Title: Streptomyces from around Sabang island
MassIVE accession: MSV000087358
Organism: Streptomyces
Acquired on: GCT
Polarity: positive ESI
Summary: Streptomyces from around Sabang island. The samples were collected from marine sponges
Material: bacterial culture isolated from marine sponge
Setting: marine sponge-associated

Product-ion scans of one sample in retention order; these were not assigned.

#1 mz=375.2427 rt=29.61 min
279.176,11  287.198,10  295.222,22  297.231,52  315.179,14  333.184,11  343.190,11  355.266,14  361.183,11  373.242,100

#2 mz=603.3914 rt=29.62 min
297.242,4  329.178,2  344.171,2  345.108,2  357.193,2  474.247,20  475.247,3  572.396,4  601.370,6  603.394,100

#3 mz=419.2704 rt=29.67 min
105.065,1  109.099,1  295.220,1  323.197,1  333.176,3  341.205,1  343.214,1  357.276,1  417.269,13  419.277,100

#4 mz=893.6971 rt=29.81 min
313.226,100  314.228,72  315.232,18  354.254,3  355.257,2  603.462,40  604.466,92  605.466,49  606.470,10

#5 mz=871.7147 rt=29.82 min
291.244,100  292.247,68  293.249,13  581.481,35  582.485,68  583.487,30  584.492,4

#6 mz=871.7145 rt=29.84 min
291.245,100  292.248,69  293.249,11  581.482,28  582.484,55  583.488,22  584.492,3

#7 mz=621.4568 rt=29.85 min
313.225,11  314.229,2  329.193,3  331.224,100  332.227,24  333.235,4  335.208,3

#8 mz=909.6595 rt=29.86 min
313.227,27  331.222,100  332.226,24  603.459,13  621.268,8  621.451,32  622.458,23  637.441,12  638.450,24  639.442,16

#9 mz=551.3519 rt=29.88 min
111.040,3  127.035,3  136.038,1  155.070,1  287.145,1  303.143,1  465.247,1  548.386,1  549.343,1  551.358,100

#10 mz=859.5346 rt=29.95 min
375.249,7  571.268,7  572.269,3  573.402,5  727.458,49  728.474,4  774.434,3  829.492,4  830.471,3  859.538,100

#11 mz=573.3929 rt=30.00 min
121.064,37  133.086,62  287.062,29  291.231,100  292.234,20  335.256,23  408.232,21  447.257,38  571.264,61  573.391,27

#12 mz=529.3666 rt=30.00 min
91.049,10  121.063,40  133.085,55  291.232,100  292.233,17  315.182,8  335.257,14  359.206,8  403.231,53  404.237,10
